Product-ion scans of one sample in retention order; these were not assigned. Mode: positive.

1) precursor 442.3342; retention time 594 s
109.1001 43
110.0708 37
117.0895 66
120.0769 100
121.0944 52
125.0560 33
135.1142 70
138.0593 45
140.0633 49
156.0674 33
172.0977 34
203.1015 37
210.1260 33
230.0718 45
249.0236 33
280.0941 41
328.1635 42
384.1913 44

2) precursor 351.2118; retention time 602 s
100.0399 51
110.0952 67
112.0357 84
114.0888 57
120.0774 100
125.0721 53
128.1036 59
130.0690 55
134.0640 53
140.0056 70
156.0479 66
164.0984 88
222.1230 95
223.0611 54
235.1695 56
245.1021 55
259.0439 56
315.2414 68

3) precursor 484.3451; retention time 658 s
107.0682 20
107.0835 28
110.0642 30
111.0751 26
115.0725 100
119.0848 24
139.0735 19
141.0875 17
145.0971 36
157.1170 18
160.1185 21
207.0318 19
233.1156 19
286.0676 32
296.1442 16
303.0951 21
323.0706 25
385.1254 15

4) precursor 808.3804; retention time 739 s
100.0956 16
101.1064 100
102.1093 15
107.0844 8
114.1017 7
123.0803 7
137.0582 12
167.0672 6
207.0994 6
299.0635 7
353.0737 7
399.1640 14
400.1649 15
435.1629 6
436.1638 7
453.1732 22
454.1763 31
808.3785 10

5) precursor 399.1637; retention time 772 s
100.0987 27
101.1064 100
114.1007 2
201.0658 2
215.0435 5
225.0637 2
229.0593 3
253.0588 4
254.0420 1
256.0456 5
257.0539 48
258.0703 2
271.0686 3
272.0519 4
281.0548 2
282.0346 1
299.0640 25
300.0700 1

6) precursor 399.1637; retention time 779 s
100.0983 26
101.1065 100
199.0505 1
201.0650 2
215.0432 4
225.0638 2
226.0469 2
253.0615 3
256.0459 3
257.0539 49
258.0680 2
270.0634 1
271.0705 2
272.0509 3
281.0517 2
286.0659 1
299.0640 31
300.0689 2

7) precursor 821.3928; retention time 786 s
100.0983 12
101.1063 92
109.0641 9
114.1019 17
123.0785 9
135.0799 8
147.1146 8
151.0737 21
163.1101 11
299.0641 8
300.0735 10
313.0797 9
337.0768 8
354.1063 7
379.1338 10
380.1215 38
397.1464 100
398.1535 23

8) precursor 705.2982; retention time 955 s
107.0845 5
109.0721 4
123.0791 3
363.0950 15
373.0794 5
374.0868 100
375.0954 54
376.1026 18
377.1090 3
392.0973 15
403.1260 27
404.1320 4
433.1365 4
461.1670 4
490.1696 5
564.5026 7
613.2499 5
673.2703 5

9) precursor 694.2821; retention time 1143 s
107.0846 58
109.0636 30
109.1001 24
111.0797 21
121.0998 19
123.0792 57
125.0949 22
135.0792 26
145.0998 21
151.0737 57
161.0946 23
163.1099 46
179.1048 20
340.0788 100
352.0786 24
356.0744 19
366.0941 21
406.1245 30

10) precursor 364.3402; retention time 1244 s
105.0620 49
105.9982 36
106.0089 24
120.0686 46
123.1125 43
131.0713 79
133.0239 79
160.1231 100
167.0691 90
168.0993 22
170.1080 17
174.0885 30
176.1414 50
235.1736 13
253.2364 15
270.1223 41
288.1132 19
353.3388 9

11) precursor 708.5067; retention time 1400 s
327.0763 3
383.1359 5
439.1997 17
495.2625 100
496.2642 9
534.3864 1
551.3239 60
552.3274 6
607.3874 25
608.3931 1
663.4475 2
708.4969 1

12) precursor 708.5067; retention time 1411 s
118.0922 1
205.1071 1
207.9546 1
251.1000 2
327.0800 2
370.2056 1
383.1336 2
423.1976 1
439.1996 27
440.2015 1
495.2613 100
496.2637 5
551.3232 75
552.3328 10
592.4244 1
607.3856 26
608.3948 1
663.4438 5

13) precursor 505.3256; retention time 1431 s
103.0714 26
107.0789 16
109.0971 12
200.0354 21
237.1155 21
251.0674 16
257.1177 18
279.0760 9
289.0881 16
348.1957 9
359.1750 19
360.3511 15
388.3423 18
415.3488 10
462.3006 14
475.2718 9
487.2995 11
505.3278 100

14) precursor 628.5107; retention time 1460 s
109.1012 30
121.0645 100
133.0841 75
135.0773 15
137.1267 8
147.0790 28
149.0954 36
161.0924 12
163.1095 21
165.0885 49
177.1260 11
209.1159 14
227.1255 13
233.1079 9
243.0197 12
247.2060 13
291.2278 26
359.2012 14

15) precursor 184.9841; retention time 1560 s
100.0093 6
102.9323 100
102.9563 55
116.9716 64
126.9623 35
167.9854 10

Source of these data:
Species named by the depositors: Environmental
Instrument: Agilent 6545 LC/Q-TOF
Study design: Ex vivo communities derived from human microbiome samples were incubated with a range of drugs to study microbial drug metabolism. Runs cover drug incubations in several donor communities and in GAM medium with each drug.
Medium: GAM medium
Study: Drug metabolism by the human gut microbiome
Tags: Human microbiome, drug metabolism
MassIVE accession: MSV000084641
